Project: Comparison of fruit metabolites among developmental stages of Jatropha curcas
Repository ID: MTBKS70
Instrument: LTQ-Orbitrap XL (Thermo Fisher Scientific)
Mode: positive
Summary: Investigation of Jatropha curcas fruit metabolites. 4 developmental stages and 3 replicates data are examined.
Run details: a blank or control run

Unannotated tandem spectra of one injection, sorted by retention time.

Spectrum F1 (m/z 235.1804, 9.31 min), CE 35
[
m=86.047 i=100
m=87.063 i=6
]

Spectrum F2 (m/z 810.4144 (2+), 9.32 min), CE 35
[
m=665.767 i=10
m=666.535 i=9
m=680.004 i=50
m=681.025 i=12
m=722.599 i=12
m=736.526 i=100
m=737.542 i=21
m=787.981 i=14
m=788.985 i=4
m=793.161 i=5
m=801.873 i=14
m=994.294 i=5
m=1065.392 i=8
m=1066.371 i=4
m=1164.466 i=20
m=1165.552 i=14
m=1221.554 i=8
m=1222.494 i=6
]

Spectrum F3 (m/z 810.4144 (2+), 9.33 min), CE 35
[
m=665.748 i=10
m=666.522 i=17
m=679.788 i=46
m=680.536 i=54
m=722.276 i=11
m=723.020 i=13
m=736.314 i=88
m=737.035 i=100
m=738.086 i=8
m=787.825 i=18
m=788.525 i=17
m=793.629 i=10
m=802.036 i=41
m=1065.470 i=15
m=1164.424 i=32
m=1165.526 i=24
m=1221.515 i=13
m=1222.483 i=7
]

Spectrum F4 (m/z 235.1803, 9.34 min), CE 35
[
m=86.058 i=100
m=87.025 i=6
]

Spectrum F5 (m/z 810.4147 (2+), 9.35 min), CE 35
[
m=666.066 i=19
m=679.891 i=48
m=680.541 i=42
m=722.304 i=10
m=723.051 i=12
m=736.278 i=92
m=737.002 i=100
m=738.050 i=9
m=787.802 i=19
m=788.578 i=13
m=793.591 i=10
m=801.889 i=25
m=994.365 i=7
m=1065.451 i=13
m=1164.449 i=33
m=1165.473 i=20
m=1221.556 i=12
m=1222.564 i=8
]

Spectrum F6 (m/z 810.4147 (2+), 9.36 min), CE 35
[
m=666.078 i=15
m=680.049 i=48
m=681.124 i=12
m=722.591 i=12
m=736.580 i=100
m=737.530 i=21
m=788.141 i=20
m=793.582 i=6
m=801.811 i=28
m=802.524 i=6
m=994.393 i=6
m=1065.408 i=10
m=1066.421 i=5
m=1164.430 i=19
m=1165.495 i=12
m=1166.523 i=4
m=1221.526 i=6
m=1222.510 i=5
]

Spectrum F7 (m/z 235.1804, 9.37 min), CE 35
[
m=86.038 i=100
m=87.064 i=6
]

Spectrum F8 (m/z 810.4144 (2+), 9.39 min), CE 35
[
m=666.078 i=12
m=680.047 i=51
m=681.032 i=11
m=722.648 i=12
m=736.530 i=100
m=737.506 i=18
m=788.051 i=14
m=793.272 i=5
m=801.816 i=15
m=1065.438 i=9
m=1164.461 i=18
m=1165.458 i=10
m=1221.450 i=7
m=1222.506 i=5
]

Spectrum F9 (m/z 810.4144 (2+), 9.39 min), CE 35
[
m=666.031 i=11
m=680.020 i=47
m=681.053 i=10
m=722.573 i=11
m=736.574 i=100
m=737.604 i=21
m=788.048 i=18
m=788.946 i=4
m=793.193 i=5
m=793.965 i=5
m=801.792 i=27
m=802.543 i=7
m=1065.404 i=8
m=1066.425 i=5
m=1164.466 i=20
m=1165.503 i=10
m=1221.493 i=9
m=1222.562 i=5
]

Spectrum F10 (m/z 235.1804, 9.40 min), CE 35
[
m=86.059 i=100
m=87.066 i=5
]

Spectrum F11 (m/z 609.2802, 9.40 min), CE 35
[
m=195.136 i=17
m=196.203 i=6
m=236.129 i=7
m=237.223 i=5
m=365.237 i=7
m=366.195 i=14
m=368.364 i=10
m=369.270 i=10
m=397.201 i=58
m=398.242 i=100
m=435.394 i=5
m=436.274 i=11
m=437.151 i=10
m=448.234 i=67
m=449.231 i=94
m=577.396 i=7
m=578.241 i=34
]

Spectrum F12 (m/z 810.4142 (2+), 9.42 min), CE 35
[
m=666.055 i=22
m=679.753 i=46
m=680.378 i=33
m=680.983 i=16
m=722.289 i=8
m=723.098 i=13
m=736.346 i=100
m=737.017 i=78
m=738.068 i=8
m=788.035 i=21
m=789.141 i=7
m=801.782 i=22
m=1065.385 i=13
m=1066.418 i=7
m=1164.455 i=27
m=1165.473 i=19
m=1221.499 i=12
m=1222.452 i=8
]
